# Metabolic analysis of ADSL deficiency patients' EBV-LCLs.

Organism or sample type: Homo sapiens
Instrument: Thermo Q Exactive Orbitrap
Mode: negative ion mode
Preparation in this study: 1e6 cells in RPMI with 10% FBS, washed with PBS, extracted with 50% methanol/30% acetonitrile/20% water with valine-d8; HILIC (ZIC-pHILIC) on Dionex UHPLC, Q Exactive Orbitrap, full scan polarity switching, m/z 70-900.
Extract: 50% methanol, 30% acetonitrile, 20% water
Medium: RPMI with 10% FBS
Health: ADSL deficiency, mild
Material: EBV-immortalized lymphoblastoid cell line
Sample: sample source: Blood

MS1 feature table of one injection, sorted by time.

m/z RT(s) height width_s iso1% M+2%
125.900 215 1.8e5 22 - -
118.005 215 6.6e4 13 - -
219.143 215 6.2e4 14 - -
236.953 215 5.3e4 15 - -
256.086 215 5.1e4 9 - -
129.039 217 5.4e5 21 - -
120.067 217 9.7e4 16 - -
298.047 217 5.9e4 10 - -
109.041 217 5.9e4 13 - -
308.110 217 5.3e4 16 - -
219.210 217 5.0e4 13 - -
313.931 218 1.3e5 24 - -
249.049 218 1.1e5 13 - -
283.078 218 7.7e4 32 - -
163.113 218 5.9e4 6 - -
211.057 218 5.1e4 10 - -
148.062 219 2.2e5 14 - -
204.064 219 8.3e4 13 - -
248.054 219 6.3e4 10 - -
94.984 219 5.9e4 14 - -
123.902 221 6.5e5 42 - -
338.037 221 8.5e4 14 - -
147.045 221 8.1e4 18 - -
116.960 221 6.6e4 67 - -
444.199 223 1.2e5 27 - -
135.066 223 1.1e5 13 - -
324.987 223 5.6e4 10 - -
243.062 224 3.1e5 13 - -
322.989 224 8.7e4 13 - -
180.989 226 1.0e5 117 - -
219.190 226 5.8e4 19 - -
315.097 226 5.7e4 13 - -
189.077 227 7.1e4 6 - -
141.011 227 5.9e4 35 - -
237.092 228 4.5e5 29 11 -
372.105 228 2.9e5 14 14 -
126.905 228 1.6e5 263 - -
128.027 229 1.7e5 6 - -
128.018 229 1.4e5 9 - -
148.040 229 4.8e4 24 - -
129.032 231 2.8e5 8 - -
129.019 231 2.5e5 62 - -
97.041 231 6.7e4 24 - -
225.077 231 6.3e4 10 - -
183.139 231 5.2e4 32 - -
128.030 232 5.2e5 11 - -
85.030 232 4.3e5 24 - -
191.031 232 8.3e4 10 - -
215.838 232 6.7e4 20 - -
128.049 233 2.2e5 6 - -
297.244 233 6.7e4 6 - -
363.017 235 1.0e5 23 - -
247.994 235 4.8e4 15 - -
239.065 235 4.8e4 32 - -
128.031 236 5.1e5 24 - -
129.032 236 3.2e5 5 - -
135.031 236 2.6e5 14 - -
301.042 236 2.4e5 24 - -
323.024 236 2.1e5 26 - -
128.075 236 1.1e5 19 - -
152.002 236 8.6e4 25 - -
128.061 236 6.5e4 10 - -
255.124 236 4.8e4 29 - -
125.900 237 2.6e5 28 - -
379.978 237 1.6e5 30 - -
452.067 237 7.3e4 15 - -
264.074 237 5.6e4 8 - -
474.049 237 5.1e4 13 - -
141.924 237 5.1e4 19 - -
176.817 238 2.8e5 59 - -
227.961 238 2.1e5 29 - -
255.088 238 5.2e4 11 - -
157.013 238 5.0e4 6 - -
430.085 240 7.5e4 13 - -
249.782 240 5.1e4 13 - -
255.982 241 3.5e5 35 - -
155.010 241 2.3e5 28 - -
140.986 241 1.5e5 25 - -
139.023 241 9.4e4 170 - -
167.035 241 5.6e4 8 - -
183.139 241 5.3e4 18 - -
129.032 242 3.2e5 19 - -
339.123 242 1.4e5 24 - -
303.997 242 1.3e5 24 - -
128.016 242 1.1e5 14 - -
225.934 242 7.2e4 11 - -
308.099 242 7.1e4 23 - -
366.167 242 6.6e4 14 - -
166.040 242 6.1e4 23 - -
219.087 242 5.7e4 16 - -
127.917 242 5.5e4 15 - -
207.830 242 5.3e4 13 - -
149.046 242 4.7e4 18 - -
257.078 243 4.0e5 23 16 7
178.815 243 4.0e5 113 - -
128.020 243 3.9e5 14 - -
128.049 243 3.7e5 8 - -
128.043 243 2.5e5 8 - -
128.077 243 1.0e5 15 - -
224.023 243 1.0e5 19 - -
428.988 243 6.7e4 24 - -
219.206 243 6.4e4 9 - -
333.131 243 5.5e4 23 - -
182.810 243 5.4e4 35 - -
114.936 245 1.8e5 20 - -
201.113 245 6.5e4 9 - -
269.249 245 5.4e4 9 - -
165.991 245 5.4e4 13 - -
123.009 245 4.9e4 24 - -
115.004 246 4.1e5 51 - -
80.917 246 2.8e5 6 - -
128.027 246 2.8e5 16 - -
212.018 246 2.3e5 29 - -
128.022 246 2.3e5 13 - -
303.000 246 1.9e5 25 20 -
128.045 246 1.7e5 14 - -
219.186 246 1.3e5 20 - -
226.083 246 1.3e5 14 - -
134.865 246 9.7e4 9 - -
317.079 246 8.8e4 28 - -
401.939 246 8.0e4 20 - -
128.039 247 5.8e5 32 - -
111.020 247 3.4e5 66 - -
167.058 247 2.1e5 253 - -
127.996 247 1.1e5 21 - -
153.056 247 5.0e4 21 - -
331.115 247 5.0e4 11 - -
73.029 248 5.2e5 40 - -
129.056 248 4.0e5 10 - -
295.974 248 1.7e5 38 - -
361.946 248 1.1e5 32 - -
208.028 248 9.3e4 25 - -
349.126 248 8.8e4 25 - -
154.942 248 5.2e4 13 - -
85.030 250 3.9e5 15 - -
180.813 250 2.0e5 49 - -
130.042 250 1.4e5 25 - -
128.054 250 9.7e4 6 - -
241.108 250 6.1e4 9 - -
219.190 250 5.8e4 18 - -
127.015 250 5.2e4 21 - -
166.023 250 5.2e4 15 - -
98.025 251 4.8e5 72 - -
128.051 251 3.4e5 15 - -
176.056 251 1.4e5 30 - -
128.024 251 1.4e5 20 - -
218.086 251 1.4e5 28 - -
241.145 251 5.4e4 27 - -
82.030 252 9.8e4 105 - -
103.015 252 6.2e4 10 - -
144.030 253 3.0e5 33 - -
125.900 253 2.4e5 33 - -
128.052 253 1.9e5 9 - -
132.868 253 1.7e5 45 - -
297.070 255 2.5e5 16 8 -
219.167 255 9.2e4 21 - -
245.103 255 5.1e4 25 - -
217.072 255 4.9e4 18 - -
281.112 256 1.2e5 11 - -
93.019 256 8.7e4 130 - -
277.145 256 6.9e4 19 - -
146.063 256 5.3e4 15 - -
146.037 256 5.2e4 21 - -
160.949 256 5.2e4 8 - -
173.057 256 4.9e4 8 - -
224.093 256 4.8e4 6 - -
130.092 257 8.8e4 13 - -
80.012 258 4.0e5 28 - -
177.034 258 5.6e4 30 - -
320.011 260 3.8e5 28 - -
124.991 260 2.9e5 13 - -
119.035 260 1.6e5 38 - -
203.834 260 1.2e5 39 - -
130.092 260 1.1e5 15 - -
84.045 260 7.2e4 29 - -
225.077 260 5.4e4 9 - -
130.102 260 4.9e4 11 - -
187.072 261 4.4e5 30 11 -
115.004 261 2.5e5 20 - -
126.020 261 1.8e5 34 - -
114.936 261 1.6e5 128 - -
185.045 261 9.0e4 30 - -
208.020 261 8.1e4 25 - -
139.976 261 6.0e4 42 - -
73.029 262 4.6e5 10 - -
146.040 262 1.3e5 11 - -
204.088 262 8.8e4 18 - -
130.082 262 8.4e4 13 - -
115.040 263 3.9e5 8 - -
168.028 263 2.0e5 37 - -
160.061 263 1.0e5 19 - -
202.109 263 9.9e4 15 - -
94.977 263 6.2e4 40 - -
211.098 263 5.8e4 39 - -
330.171 263 5.6e4 20 - -
189.040 265 3.5e5 30 - -
134.865 265 1.0e5 44 - -
130.095 265 8.4e4 14 - -
160.098 265 6.8e4 19 - -
231.023 266 2.6e5 28 - -
165.077 266 1.8e5 15 - -
208.098 266 6.8e4 8 - -
104.035 267 2.0e5 32 - -
70.030 267 6.7e4 8 - -
273.992 267 6.3e4 23 - -
177.040 267 5.4e4 70 - -
348.092 267 5.3e4 16 - -
85.030 269 4.3e5 51 - -
146.052 269 1.2e5 32 - -
158.119 269 5.9e4 16 - -
264.109 269 5.4e4 20 - -
314.148 269 5.2e4 11 - -
315.082 270 8.8e4 20 - -
147.043 270 7.8e4 27 - -
147.066 270 5.5e4 90 - -
283.069 270 5.2e4 19 - -
73.029 271 5.2e5 9 - -
115.040 271 4.6e5 100 - -
74.025 271 3.2e5 38 - -
176.002 271 1.7e5 28 - -
118.051 272 6.9e4 65 - -
146.064 272 6.7e4 24 - -
146.056 272 4.8e4 8 - -
125.900 274 2.3e5 16 - -
111.045 274 7.9e4 137 - -
83.036 274 7.2e4 120 - -
183.103 274 6.5e4 53 - -
181.087 274 6.1e4 19 - -
139.076 274 4.8e4 123 - -
170.102 275 1.0e5 124 - -
262.145 275 9.4e4 51 - -
146.054 275 7.3e4 21 - -
184.098 276 7.2e4 14 - -
178.072 277 4.9e5 19 10 -
116.072 277 4.8e5 19 - -
76.970 277 3.2e5 75 - -
130.102 277 6.8e4 11 - -
219.141 277 6.2e4 8 - -
146.028 277 6.0e4 8 - -
109.041 277 5.6e4 33 - -
73.030 279 4.9e5 8 - -
102.020 279 3.9e5 30 - -
130.095 279 8.8e4 5 - -
185.022 279 8.0e4 25 - -
130.081 279 7.1e4 16 - -
130.072 279 6.2e4 9 - -
192.034 280 1.3e5 33 - -
219.208 280 7.7e4 13 - -
149.045 280 6.2e4 16 - -
306.019 280 5.2e4 9 - -
233.078 280 5.0e4 11 - -
283.164 281 1.3e5 14 - -
143.046 281 5.7e4 18 - -
111.009 281 5.2e4 15 - -
244.171 281 4.9e4 20 - -
170.079 282 1.4e5 14 - -
131.084 282 7.1e4 15 - -
167.035 282 6.6e4 35 - -
226.075 282 5.4e4 14 - -
241.072 282 4.8e4 53 - -
304.053 284 3.1e5 19 - -
80.917 284 2.3e5 38 - -
214.070 284 1.0e5 43 - -
130.092 284 1.0e5 18 - -
125.900 285 2.2e5 8 - -
149.024 285 4.8e4 72 - -
245.103 285 4.8e4 17 - -
155.046 286 5.3e4 46 - -
203.067 289 3.3e5 29 - -
301.121 289 6.1e4 11 - -
73.030 290 5.1e5 29 - -
125.900 290 2.0e5 5 - -
188.939 293 2.2e5 129 - -
322.009 293 2.0e5 18 - -
125.900 295 1.9e5 13 - -
232.026 296 7.3e4 22 - -
140.035 296 6.3e4 94 - -
219.161 296 5.4e4 16 - -
219.194 296 5.3e4 28 - -
172.024 296 4.8e4 22 - -
113.036 298 1.1e5 33 - -
233.021 298 5.2e4 16 - -
121.051 299 3.8e5 17 - -
188.036 299 1.2e5 22 - -
283.155 299 6.3e4 70 - -
137.036 300 2.0e5 32 - -
157.025 300 1.8e5 28 - -
80.917 302 2.9e5 25 - -
76.970 303 3.2e5 13 - -
219.186 303 1.2e5 36 - -
219.210 303 5.5e4 23 - -
156.943 304 6.2e4 58 - -
235.954 305 2.1e5 96 - -
128.072 305 8.8e4 62 - -
174.962 307 5.1e4 77 - -
283.078 308 1.1e5 72 - -
125.900 309 1.8e5 9 - -
164.035 310 1.7e5 138 - -
170.090 310 6.6e4 20 - -
244.906 310 6.6e4 92 - -
228.932 312 5.1e5 117 - -
310.878 312 5.1e4 70 - -
76.970 313 3.1e5 8 - -
152.023 314 4.9e4 18 - -
312.012 315 1.1e5 95 - -
225.065 315 8.1e4 19 - -
214.022 315 7.3e4 19 - -
94.990 315 5.2e4 8 - -
96.960 317 2.1e5 5 - -
310.902 317 6.3e4 77 - -
251.148 317 5.2e4 132 - -
125.900 318 2.3e5 5 - -
180.034 319 1.4e5 23 - -
144.975 322 4.7e5 85 - -
76.970 322 3.4e5 24 - -
125.900 322 1.9e5 5 - -
312.915 322 9.8e4 74 - -
259.130 322 6.6e4 32 - -
78.919 323 2.8e5 94 - -
173.057 323 5.0e4 28 - -
73.030 324 4.7e5 18 - -
219.186 324 1.1e5 32 - -
219.167 324 9.8e4 22 - -
154.947 326 4.1e5 106 - -
117.929 326 9.7e4 94 - -
155.947 326 5.1e4 27 - -
103.999 327 5.3e5 20 - -
80.965 327 2.5e5 63 - -
125.900 327 2.5e5 15 - -
152.996 327 5.9e4 20 - -
400.868 329 1.2e5 69 - -
219.210 329 5.6e4 9 - -
139.040 329 4.9e4 88 - -
174.955 331 2.2e5 86 - -
199.007 331 1.0e5 123 - -
219.142 331 5.9e4 23 - -
232.925 332 4.6e5 91 - -
80.917 332 3.3e5 20 - -
173.957 332 3.1e5 94 - -
313.931 332 1.0e5 66 - -
219.190 332 5.7e4 46 - -
334.897 333 1.9e5 84 - -
195.906 333 1.6e5 93 - -
134.973 333 7.7e4 96 - -
99.020 333 6.6e4 76 - -
242.078 333 6.0e4 16 - -
95.980 334 4.8e5 139 - -
80.012 334 4.0e5 77 - -
168.050 334 1.9e5 240 - -
233.924 334 8.8e4 77 - -
268.925 334 7.4e4 79 - -
98.025 336 4.0e5 111 - -
222.915 336 6.4e4 23 - -
192.911 336 5.2e4 61 - -
219.145 337 5.1e4 8 - -
80.917 338 5.3e5 6 - -
78.919 338 4.6e5 11 - -
135.971 338 6.2e4 71 - -
243.062 341 3.8e5 17 10 -
105.019 341 1.5e5 27 - -
272.883 341 1.3e5 87 - -
219.186 341 1.2e5 51 - -
96.985 341 9.3e4 164 - -
222.765 342 3.6e5 34 - -
224.763 342 2.4e5 37 - -
125.900 342 1.5e5 9 - -
220.767 342 1.5e5 32 - -
160.849 342 7.0e4 36 - -
220.083 342 5.8e4 48 - -
146.082 343 1.4e5 22 - -
300.009 343 1.0e5 31 - -
156.943 343 6.5e4 58 - -
76.970 345 3.2e5 35 - -
272.922 345 6.5e4 90 - -
253.087 345 4.8e4 31 - -
162.960 346 5.4e5 120 - -
142.917 346 4.2e5 28 - -
96.977 346 3.2e5 93 - -
268.740 346 7.6e4 60 - -
140.919 347 4.4e5 25 - -
332.860 347 9.7e4 27 - -
258.782 347 7.3e4 20 - -
171.078 347 6.2e4 51 - -
73.030 349 4.9e5 31 - -
171.848 349 2.1e5 34 - -
132.030 349 6.0e4 25 - -
258.982 349 5.2e4 18 - -
167.852 350 4.8e5 33 - -
252.884 350 3.8e5 28 - -
254.882 350 3.6e5 31 - -
125.900 350 1.3e5 8 - -
302.007 350 1.1e5 24 - -
226.761 350 6.3e4 33 - -
249.782 350 5.6e4 23 - -
156.955 350 5.3e4 33 - -
294.904 351 2.0e5 93 - -
206.950 351 1.7e5 104 - -
330.862 351 9.2e4 25 - -
377.983 351 8.4e4 72 - -
191.104 351 7.6e4 16 - -
